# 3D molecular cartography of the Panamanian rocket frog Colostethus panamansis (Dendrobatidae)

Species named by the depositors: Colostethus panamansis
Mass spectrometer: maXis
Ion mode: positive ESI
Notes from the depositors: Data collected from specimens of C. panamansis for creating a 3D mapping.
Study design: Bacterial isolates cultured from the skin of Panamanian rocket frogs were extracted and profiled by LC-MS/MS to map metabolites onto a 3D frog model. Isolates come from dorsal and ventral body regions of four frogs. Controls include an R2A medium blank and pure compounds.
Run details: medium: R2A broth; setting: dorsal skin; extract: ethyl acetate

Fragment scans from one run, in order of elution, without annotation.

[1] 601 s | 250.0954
134.0453 <30>
135.0360 <6>
140.0243 <6>
146.0561 <6>
147.0529 <6>
154.1059 <10>
155.9706 <6>
163.0991 <6>
165.0273 <16>
166.0212 <5>
166.9431 <5>
169.0596 <6>
179.0854 <6>
182.0488 <100>
183.0464 <15>
184.0523 <5>
194.0494 <9>
196.0444 <7>
233.1637 <6>
240.1618 <8>

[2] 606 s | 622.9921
269.9396 <6>
289.9436 <8>
290.9280 <5>
311.9442 <4>
331.9533 <11>
351.9629 <8>
373.9606 <5>
393.9695 <18>
413.9774 <12>
415.9728 <14>
455.9856 <22>
457.9843 <7>
475.9948 <22>
477.9884 <41>
540.0060 <100>
541.0146 <11>
558.0185 <27>
559.0215 <4>

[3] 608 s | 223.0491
118.0626 <10>
164.1049 <14>
191.0037 <30>
192.9644 <11>
192.9991 <12>
196.9692 <11>
198.9451 <12>
204.0625 <10>
207.0282 <22>
207.1195 <13>
208.0292 <13>
209.0105 <100>
210.0100 <12>
210.9946 <20>

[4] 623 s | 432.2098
104.0612 <7>
107.0862 <32>
108.0862 <6>
119.0856 <100>
120.0860 <10>
121.1042 <4>
135.0800 <43>
136.0850 <4>
166.0465 <6>
182.1349 <6>
183.1295 <5>
281.1361 <5>
299.1893 <4>
389.1782 <5>
390.1830 <5>

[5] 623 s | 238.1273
109.1062 <4>
119.0494 <5>
119.0824 <10>
136.0715 <5>
136.1077 <6>
137.0577 <6>
138.1023 <4>
142.9678 <5>
148.0749 <12>
150.1317 <5>
161.1306 <4>
167.0895 <5>
178.0987 <5>
178.1214 <100>
179.1231 <13>
184.0390 <6>
220.0107 <9>
222.0065 <10>
236.1370 <5>

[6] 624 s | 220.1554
103.0530 <11>
105.0696 <100>
106.0743 <7>
109.1008 <8>
110.9772 <7>
121.0241 <5>
122.0948 <12>
149.0237 <46>
157.0737 <6>
179.0709 <5>

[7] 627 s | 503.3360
115.0764 <4>
135.0962 <4>
140.0680 <4>
152.0553 <100>
153.0596 <8>
191.0956 <5>
200.9537 <5>
233.1271 <5>
241.1581 <4>
256.0815 <4>
313.1587 <5>
445.2503 <5>
458.3436 <7>
486.3419 <54>
487.3499 <10>

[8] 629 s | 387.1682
175.0150 <100>
176.0153 <4>
193.0237 <8>
231.0791 <6>
275.0638 <19>
276.0695 <4>
331.1296 <45>
332.1347 <7>

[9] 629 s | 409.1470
118.9150 <23>
137.0013 <24>
155.0172 <35>
171.0120 <100>
171.1221 <36>
173.0086 <52>
177.0833 <32>
211.1501 <24>
221.0765 <28>
224.0675 <26>
239.0578 <24>
250.1106 <26>
261.1432 <24>
264.1472 <34>
299.0757 <30>
301.0546 <40>
310.3312 <29>
362.1400 <28>
364.1579 <25>
368.0840 <27>
389.1340 <26>
390.2876 <25>

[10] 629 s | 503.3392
152.0553 <100>
153.0551 <10>
223.0967 <4>
335.2910 <5>
387.1891 <4>
456.3560 <4>
461.2728 <7>
486.3425 <59>
487.3455 <20>
488.3425 <6>

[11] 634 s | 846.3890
119.0852 <53>
120.0878 <7>
135.0810 <19>
281.1354 <19>
415.2098 <38>
416.2152 <11>
437.1931 <100>
438.1987 <8>

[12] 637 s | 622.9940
287.9466 <6>
289.9404 <8>
329.9592 <5>
331.9517 <8>
351.9580 <11>
352.9438 <4>
353.9574 <6>
373.9634 <6>
393.9692 <27>
395.9653 <5>
413.9770 <13>
415.9731 <14>
455.9876 <21>
457.9800 <7>
475.9932 <27>
477.9876 <36>
478.9839 <6>
540.0064 <100>
541.0062 <15>
558.0165 <37>

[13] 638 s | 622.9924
125.9925 <5>
269.9319 <6>
289.9433 <8>
331.9511 <14>
333.9478 <4>
349.9651 <5>
351.9569 <12>
353.9572 <5>
373.9670 <5>
393.9715 <25>
395.9716 <6>
413.9736 <16>
415.9719 <16>
455.9862 <22>
457.9868 <5>
475.9938 <21>
477.9905 <38>
478.9904 <5>
540.0058 <100>
541.0073 <10>
558.0167 <35>
559.0159 <6>

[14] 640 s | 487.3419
123.1142 <5>
136.0611 <100>
137.0454 <60>
137.0924 <5>
138.0403 <5>
173.0963 <6>
202.9379 <5>
223.0903 <4>
235.0111 <5>
291.1218 <5>
335.2936 <9>
336.3022 <9>
352.3092 <7>
369.1379 <5>
389.2647 <5>
444.3860 <5>
471.3300 <5>
485.0985 <5>

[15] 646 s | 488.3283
127.1092 <4>
137.0464 <100>
138.0465 <6>
335.2950 <6>
444.3494 <4>
471.3289 <28>
472.3356 <12>

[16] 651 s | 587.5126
190.0240 <37>
191.1017 <39>
203.0766 <38>
235.1509 <36>
245.0943 <36>
249.0884 <40>
251.1190 <48>
284.0675 <43>
286.1172 <33>
289.1732 <41>
297.0783 <47>
305.1516 <41>
312.1900 <32>
334.0333 <39>
354.2194 <34>
359.0790 <32>
361.2257 <70>
363.1429 <51>
364.2703 <44>
537.1879 <41>
556.3593 <33>
584.2682 <100>

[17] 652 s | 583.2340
101.0607 <58>
111.0467 <48>
128.9522 <40>
152.0589 <48>
176.0698 <55>
189.1692 <43>
209.0881 <40>
281.1416 <44>
323.1480 <50>
323.2212 <42>
327.3471 <40>
336.2964 <43>
337.1652 <40>
357.1932 <40>
359.2114 <43>
377.2280 <46>
411.1951 <49>
456.9987 <48>
537.2761 <46>
545.1656 <42>
558.0121 <100>
571.3231 <61>

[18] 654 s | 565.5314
95.0523 <7>
107.0846 <5>
143.0113 <5>
166.1625 <7>
185.0289 <6>
214.0866 <6>
223.0940 <6>
267.1323 <7>
271.1916 <6>
281.2978 <24>
282.2767 <100>
283.2908 <18>
299.2994 <10>
309.3301 <8>
310.3120 <61>
311.3133 <17>
327.3315 <18>
328.3350 <7>
362.1768 <6>
483.4228 <5>
563.3247 <12>
563.3670 <10>

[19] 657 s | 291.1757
147.0415 <4>
203.1041 <5>
233.1550 <25>
249.1838 <100>
250.1867 <20>

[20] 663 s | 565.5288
117.0439 <4>
123.0400 <6>
165.0963 <5>
193.1673 <5>
231.1235 <5>
275.1588 <6>
281.2941 <18>
282.2785 <99>
283.1551 <5>
283.2823 <21>
299.2986 <7>
299.3244 <5>
309.2400 <5>
309.3358 <6>
310.3103 <100>
311.3135 <15>
312.3121 <6>
327.3334 <5>
344.2314 <5>
360.9775 <4>
477.2004 <9>
520.3794 <4>

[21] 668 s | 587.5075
167.0717 <48>
173.0933 <49>
177.1163 <58>
209.0716 <46>
238.9983 <59>
247.1568 <54>
250.1260 <54>
268.1279 <50>
271.1500 <51>
287.1541 <100>
301.1152 <59>
319.2220 <72>
322.2621 <46>
328.1235 <61>
329.0864 <46>
335.1851 <44>
343.0558 <68>
371.0805 <62>
410.6717 <45>
415.1499 <43>
487.0386 <45>
569.3911 <44>

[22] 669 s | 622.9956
269.9370 <6>
287.9504 <7>
289.9444 <6>
290.9257 <5>
311.9446 <5>
329.9592 <7>
331.9534 <12>
349.9730 <5>
351.9588 <8>
353.9513 <7>
373.9644 <7>
393.9725 <26>
395.9654 <5>
413.9782 <17>
415.9728 <15>
455.9884 <20>
457.9832 <7>
475.9935 <27>
477.9890 <43>
540.0038 <100>
541.0102 <8>
558.0155 <28>

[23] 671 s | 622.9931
289.9435 <7>
291.9397 <4>
331.9517 <12>
333.9459 <6>
351.9575 <6>
373.9605 <6>
393.9682 <22>
413.9799 <16>
414.9695 <4>
415.9716 <9>
435.9768 <4>
455.9862 <24>
457.9863 <7>
475.9934 <27>
477.9880 <37>
540.0068 <100>
541.0103 <8>
558.0168 <30>

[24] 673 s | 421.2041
146.9808 <55>
164.9943 <20>
175.1531 <14>
185.0075 <11>
189.1208 <11>
191.0997 <10>
191.1516 <15>
203.0371 <14>
204.0433 <11>
221.0537 <29>
233.0751 <10>
241.0249 <12>
277.1263 <16>
291.1674 <12>
301.1547 <10>
321.1428 <100>
322.1503 <11>
333.1287 <17>
335.3465 <10>
338.3254 <11>
365.0797 <15>
387.2892 <10>

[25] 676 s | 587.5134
137.0495 <43>
159.1211 <33>
211.0927 <38>
213.1020 <34>
218.9839 <39>
221.1461 <32>
238.1055 <28>
239.1444 <39>
251.1647 <30>
267.1153 <28>
275.1425 <30>
309.1642 <30>
310.2174 <42>
321.1541 <32>
345.1762 <56>
378.9395 <29>
392.3059 <46>
458.2147 <33>
475.0333 <34>
522.3373 <33>
558.0184 <100>
559.0044 <53>

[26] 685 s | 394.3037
123.1172 <41>
127.0362 <25>
131.0726 <27>
143.0524 <20>
149.0300 <26>
151.0320 <23>
177.1396 <20>
183.0282 <20>
209.1109 <22>
236.1674 <27>
250.1711 <36>
255.2171 <20>
260.1188 <24>
261.1825 <24>
293.0762 <24>
307.9237 <20>
309.1305 <29>
309.1637 <19>
333.2518 <18>
336.2305 <40>
342.2849 <22>
392.3149 <100>

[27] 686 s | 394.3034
149.0279 <38>
162.0629 <27>
167.0069 <24>
167.0883 <29>
174.9881 <26>
179.1428 <29>
186.1897 <29>
188.1364 <28>
226.1239 <32>
229.0486 <30>
233.1451 <25>
236.0908 <30>
236.1604 <28>
238.1462 <38>
246.1660 <38>
250.1772 <54>
291.1604 <37>
336.2268 <86>
349.0880 <31>
352.3910 <27>
375.2997 <24>
392.3121 <100>

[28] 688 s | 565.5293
109.1002 <5>
281.2921 <11>
282.2765 <87>
283.2815 <14>
299.3080 <13>
309.3239 <7>
310.3109 <100>
311.3132 <17>
327.3420 <12>
328.3372 <6>

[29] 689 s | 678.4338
121.0645 <16>
133.0857 <62>
134.0710 <8>
135.0830 <12>
147.0779 <19>
149.0979 <26>
165.0936 <22>
177.1167 <28>
209.1156 <25>
247.2031 <100>
248.2065 <13>
268.1324 <11>
273.2131 <11>
289.2523 <18>
291.2316 <78>
292.2335 <31>
335.2635 <12>
355.2390 <8>
495.2762 <10>
535.3084 <10>
661.4463 <44>
662.4541 <15>

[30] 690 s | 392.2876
99.0833 <22>
107.0820 <25>
109.0974 <26>
122.0347 <25>
123.0770 <28>
125.0613 <52>
133.1019 <28>
147.0821 <22>
149.0265 <26>
152.0682 <23>
177.9589 <36>
193.1228 <29>
213.0184 <31>
214.0995 <27>
223.0589 <31>
225.1575 <31>
250.1760 <40>
281.1324 <23>
305.2428 <32>
335.2112 <26>
347.2899 <23>
390.2997 <100>

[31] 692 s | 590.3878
121.0635 <35>
133.0864 <11>
147.0832 <10>
165.0905 <12>
170.1565 <7>
177.1097 <12>
226.1817 <8>
247.2054 <34>
248.2118 <10>
291.2313 <57>
292.2399 <8>
305.2468 <8>
310.3035 <17>
315.3073 <7>
321.2433 <10>
327.3331 <9>
351.2841 <9>
357.2851 <7>
513.3342 <8>
573.4099 <11>
587.5492 <100>
588.5477 <72>

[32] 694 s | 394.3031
123.0446 <5>
123.1081 <6>
145.0523 <7>
149.0265 <6>
187.0739 <6>
187.1497 <7>
206.1246 <6>
207.0983 <6>
236.1565 <12>
238.1670 <7>
250.1813 <6>
255.9763 <6>
264.1743 <7>
291.1691 <7>
301.9777 <7>
315.0147 <6>
326.0103 <7>
334.2030 <5>
335.1153 <6>
336.2239 <8>
361.2582 <6>
392.3127 <100>

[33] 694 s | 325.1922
143.0709 <55>
168.1016 <46>
171.0735 <51>
197.0735 <45>
225.1080 <51>
237.0992 <49>
251.1170 <55>
252.1443 <61>
259.2407 <52>
281.1486 <47>
282.1720 <99>
284.2941 <49>
323.2122 <84>
323.2503 <52>
323.3482 <100>

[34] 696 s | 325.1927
95.0803 <54>
119.0537 <81>
119.0855 <82>
123.1159 <64>
137.0967 <69>
139.0779 <57>
163.1543 <85>
180.0684 <100>
212.1365 <76>
228.1365 <59>
235.2029 <76>
244.2118 <59>
247.0205 <55>
268.9831 <71>
279.1018 <72>
280.1476 <67>
282.1573 <59>
285.0157 <84>
286.0109 <59>
307.2643 <73>

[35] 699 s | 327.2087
107.0446 <9>
109.0997 <9>
120.0891 <6>
140.0629 <7>
143.0379 <9>
157.0607 <6>
171.0740 <20>
180.1249 <7>
186.2199 <8>
187.1157 <16>
197.0717 <6>
201.1327 <10>
206.1220 <6>
221.1498 <7>
228.1234 <8>
237.1115 <19>
250.8981 <6>
251.1785 <6>
253.1933 <7>
306.1724 <8>
325.1487 <9>
325.2124 <100>

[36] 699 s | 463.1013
163.0322 <5>
167.0558 <8>
207.0359 <12>
211.0247 <7>
223.0640 <39>
224.0676 <6>
225.0431 <79>
226.0444 <15>
227.0322 <18>
228.0222 <13>
229.0133 <5>
247.0087 <6>
281.0522 <15>
282.0551 <7>
283.0275 <12>
285.0145 <8>
286.0092 <7>
299.0616 <100>
300.0604 <28>
301.0648 <17>
399.3392 <5>
418.1868 <7>

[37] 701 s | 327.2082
111.0069 <17>
111.1173 <16>
112.0630 <14>
119.0461 <13>
131.0081 <11>
133.1108 <16>
139.1139 <9>
175.0861 <15>
179.0348 <9>
182.0896 <10>
185.1162 <10>
195.0585 <18>
210.1782 <11>
213.0595 <9>
221.9820 <10>
225.1541 <9>
237.1122 <9>
238.1471 <16>
275.2300 <11>
280.1576 <10>
285.0947 <9>
325.2139 <100>

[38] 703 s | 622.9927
287.9450 <6>
289.9425 <7>
290.9250 <6>
291.9413 <5>
292.9219 <7>
309.9519 <6>
331.9517 <15>
351.9602 <11>
352.9460 <6>
353.9561 <6>
393.9698 <23>
395.9677 <9>
413.9776 <10>
415.9684 <22>
455.9931 <15>
456.9914 <6>
457.9840 <11>
475.9906 <26>
477.9883 <39>
540.0050 <100>
541.0071 <9>
558.0162 <38>

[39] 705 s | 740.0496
111.0456 <26>
141.0513 <30>
146.0933 <29>
202.0782 <31>
210.0864 <28>
212.0986 <26>
215.0844 <23>
221.1080 <27>
242.1348 <36>
283.1472 <25>
301.0548 <22>
327.1389 <27>
350.3082 <22>
375.2621 <23>
390.2942 <100>
391.3072 <75>
451.2440 <21>
531.5023 <24>
554.0031 <48>
556.0022 <25>
737.4951 <57>
738.5118 <22>

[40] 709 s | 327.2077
109.0308 <30>
119.0188 <33>
123.0832 <46>
136.9369 <36>
137.0525 <34>
140.0662 <39>
177.1249 <28>
181.0817 <29>
193.1616 <49>
197.0856 <26>
213.1604 <26>
224.1233 <27>
234.0727 <38>
237.0891 <37>
252.1251 <26>
265.2486 <25>
266.1399 <40>
268.9769 <46>
280.1566 <50>
282.1837 <28>
293.2025 <28>
325.2232 <100>

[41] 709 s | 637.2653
123.0415 <6>
137.0545 <6>
147.1145 <8>
181.0346 <6>
265.1355 <6>
323.1218 <13>
337.0226 <42>
337.1648 <7>
341.1597 <8>
378.2377 <6>
381.0847 <9>
393.0850 <33>
469.1342 <9>
471.1248 <7>
525.1829 <54>
526.1894 <6>
581.2420 <100>
582.2433 <30>
618.5269 <6>
634.4462 <7>
635.1266 <7>
635.3593 <6>

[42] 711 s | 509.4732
162.1073 <4>
189.1690 <4>
209.0777 <4>
225.2308 <4>
226.2129 <15>
228.2263 <6>
229.0551 <7>
250.1105 <4>
253.2621 <16>
254.2450 <100>
255.2533 <11>
271.2762 <21>
281.3011 <6>
282.2800 <91>
283.2805 <14>
299.3078 <12>
301.1425 <5>
310.3109 <6>
311.3100 <5>
323.1217 <5>
507.3331 <4>

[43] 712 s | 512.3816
109.0628 <6>
123.0422 <9>
133.0851 <10>
165.0621 <7>
168.1410 <6>
181.1200 <7>
217.9360 <6>
226.2180 <9>
240.1650 <5>
243.2482 <5>
253.2622 <9>
254.2463 <100>
255.2488 <19>
271.2754 <10>
281.3001 <6>
282.2775 <63>
283.2827 <14>
325.1728 <5>
329.1706 <5>
475.3338 <5>
509.3746 <5>
512.3771 <18>

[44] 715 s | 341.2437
111.0819 <37>
140.0727 <41>
147.1171 <48>
153.1159 <35>
154.1198 <38>
155.0868 <43>
159.1134 <34>
164.1439 <40>
166.1230 <35>
177.1330 <40>
183.0589 <34>
216.0981 <31>
223.0955 <30>
228.0269 <33>
238.1364 <38>
251.1316 <35>
280.2588 <100>
281.2477 <42>
284.2023 <35>
284.3138 <38>
295.1655 <67>
298.2649 <41>

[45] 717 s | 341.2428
158.1138 <56>
161.0889 <70>
165.0553 <81>
167.1125 <60>
189.0731 <66>
195.9816 <56>
209.1162 <61>
215.1874 <80>
216.0989 <58>
226.1473 <57>
248.1622 <71>
250.2192 <68>
252.0845 <65>
256.0678 <69>
262.1116 <56>
280.2744 <57>
294.1585 <57>
296.1793 <61>
304.9758 <64>
311.1970 <63>
317.2606 <76>
339.2322 <100>

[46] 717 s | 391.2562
109.0643 <68>
123.0828 <41>
137.0999 <38>
144.0417 <37>
149.0188 <59>
178.0809 <45>
184.0642 <43>
189.0107 <39>
227.0224 <42>
275.2390 <35>
276.1370 <37>
276.1850 <34>
289.2170 <47>
333.2820 <42>
343.2044 <34>
388.3845 <51>
389.2370 <49>
389.3033 <100>

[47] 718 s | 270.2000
98.0625 <7>
140.1057 <8>
167.1173 <21>
168.1021 <38>
169.0849 <11>
189.1278 <8>
207.1511 <23>
208.1524 <8>
220.1069 <4>
225.1588 <100>
226.1539 <16>
227.1727 <4>

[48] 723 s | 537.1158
149.1292 <4>
223.0638 <14>
225.0441 <19>
254.2476 <9>
267.0010 <4>
281.2946 <11>
282.2786 <100>
283.2830 <19>
285.0070 <9>
285.0369 <4>
286.0118 <5>
299.0608 <14>
299.3039 <17>
303.0197 <9>
355.0691 <13>
356.0724 <6>
359.0222 <5>
461.2788 <6>
535.2930 <4>
535.3867 <5>

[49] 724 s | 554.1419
223.0622 <87>
224.0657 <18>
225.0426 <79>
226.0462 <22>
227.0345 <8>
266.9983 <13>
268.9790 <16>
281.0487 <14>
285.0098 <52>
286.0123 <18>
297.0814 <8>
299.0606 <95>
300.0601 <25>
301.0581 <20>
303.0195 <17>
304.0164 <7>
355.0686 <100>
356.0700 <41>
357.0656 <17>
371.0976 <12>
373.0823 <8>
374.0788 <8>

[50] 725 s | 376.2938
109.1028 <87>
111.0820 <100>
121.0986 <71>
123.0815 <69>
170.1149 <96>
181.0878 <96>
216.0804 <95>
264.1540 <82>
266.1670 <80>
301.1737 <76>
305.2809 <88>
318.2120 <74>
319.1658 <79>
334.2049 <91>
352.2520 <88>
372.3256 <82>
374.1237 <83>

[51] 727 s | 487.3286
115.0782 <31>
140.0840 <20>
149.1293 <22>
157.0835 <21>
209.1868 <17>
212.9671 <18>
220.1513 <19>
221.1850 <17>
241.0749 <20>
261.1531 <19>
265.2239 <17>
290.8005 <19>
331.1140 <17>
333.2386 <17>
340.3000 <17>
358.0863 <22>
383.0370 <21>
405.0484 <18>
405.2968 <20>
444.3469 <100>
445.3386 <40>
451.3424 <25>

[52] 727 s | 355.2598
96.0246 <52>
97.1028 <77>
99.0452 <68>
105.0654 <50>
111.1142 <54>
126.0994 <54>
131.0078 <58>
139.0829 <45>
140.0721 <62>
147.1181 <56>
181.0781 <68>
191.0694 <61>
207.0788 <50>
209.0752 <100>
231.1415 <45>
248.1915 <48>
280.1918 <50>
282.1668 <50>
294.1650 <45>
309.1294 <51>
318.1778 <52>
336.3264 <55>

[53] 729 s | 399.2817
109.1007 <61>
133.0887 <42>
134.1067 <51>
137.1020 <52>
138.0564 <37>
150.0611 <39>
167.1026 <36>
223.0960 <46>
233.1108 <44>
234.1181 <41>
238.1085 <37>
239.0128 <37>
243.0664 <64>
263.1729 <36>
263.9639 <41>
291.1671 <60>
292.1701 <42>
324.2055 <42>
336.2260 <100>
338.1909 <39>
352.2855 <43>
397.3025 <40>

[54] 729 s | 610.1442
167.0553 <32>
221.0802 <8>
239.0921 <41>
240.0956 <11>
266.9985 <11>
268.9774 <11>
281.0498 <11>
282.0476 <10>
285.0092 <56>
287.0034 <10>
299.0558 <50>
300.0638 <16>
303.0165 <11>
344.9849 <9>
355.0690 <100>
356.0685 <39>
357.0643 <23>
373.0753 <8>
400.9838 <12>
415.0320 <8>
418.9924 <14>
489.0497 <11>

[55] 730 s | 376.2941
113.0594 <5>
115.0749 <7>
121.0758 <5>
122.1015 <6>
128.1452 <6>
130.0697 <8>
137.0927 <7>
153.0874 <6>
161.1068 <5>
172.0741 <8>
210.1390 <6>
221.0797 <6>
223.0956 <7>
236.1249 <6>
237.9791 <10>
274.0650 <5>
277.1333 <6>
293.1502 <5>
305.1887 <7>
330.2300 <6>
374.2639 <9>
374.3030 <100>

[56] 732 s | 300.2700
95.0850 <9>
97.0647 <5>
109.1005 <6>
123.1188 <4>
125.0580 <4>
149.1010 <4>
155.1405 <5>
156.1723 <5>
165.1674 <5>
167.1463 <5>
173.0776 <5>
174.1291 <5>
181.0813 <5>
193.0991 <5>
231.0978 <4>
254.1114 <4>
282.2776 <92>
282.3359 <5>
283.2642 <100>
283.3562 <4>
284.2670 <15>
298.3499 <7>

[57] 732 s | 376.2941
252.1498 <4>
317.2033 <5>
374.3020 <100>

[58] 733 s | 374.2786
99.0497 <85>
133.1010 <58>
175.1038 <57>
183.1000 <72>
184.0758 <67>
187.1169 <62>
193.1880 <75>
193.9748 <73>
197.1130 <66>
197.1305 <66>
215.1371 <56>
223.1341 <69>
227.0235 <79>
229.0023 <63>
259.1324 <57>
271.2114 <74>
297.0438 <100>
312.1828 <58>
314.2805 <90>
315.0399 <74>
324.3187 <57>
372.1424 <70>

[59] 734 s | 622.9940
167.9991 <5>
269.9375 <8>
289.9366 <5>
331.9521 <8>
337.2325 <5>
351.9606 <10>
352.9445 <6>
393.9625 <15>
413.9765 <20>
415.9734 <19>
455.9904 <21>
475.9924 <16>
477.9888 <37>
494.0004 <6>
540.0050 <100>
541.0172 <5>
558.0129 <37>

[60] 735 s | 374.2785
109.0963 <57>
112.0761 <62>
131.0829 <50>
159.1235 <71>
161.1322 <56>
164.9454 <45>
187.1591 <53>
191.1788 <42>
217.1591 <46>
225.9902 <50>
227.0225 <45>
229.0159 <72>
230.1374 <44>
234.1506 <48>
235.1679 <49>
240.0625 <48>
247.0135 <100>
257.1135 <61>
285.1338 <48>
295.0449 <56>
301.0484 <54>
318.1202 <45>

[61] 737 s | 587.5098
97.0694 <36>
109.0650 <43>
131.0020 <38>
133.0819 <100>
133.1019 <38>
156.0733 <40>
237.1072 <58>
285.1390 <39>
291.1452 <48>
293.2541 <38>
317.2037 <52>
327.1320 <50>
328.1852 <38>
351.1199 <45>
369.1804 <38>
372.2306 <71>
405.2386 <40>
413.2850 <45>
508.2247 <46>
585.2834 <47>
585.3435 <45>
585.4502 <55>

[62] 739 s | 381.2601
103.1231 <9>
126.0923 <14>
164.0786 <15>
178.0846 <18>
180.1031 <26>
234.1152 <10>
252.0504 <18>
263.1386 <19>
264.1874 <10>
279.0641 <9>
279.0944 <9>
279.1733 <35>
291.1703 <46>
292.1679 <14>
293.1875 <10>
306.2176 <11>
318.2213 <10>
335.0455 <54>
336.2279 <100>
379.1762 <11>
379.2744 <18>
379.3794 <9>

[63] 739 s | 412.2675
376.3178 <100>
377.3189 <20>
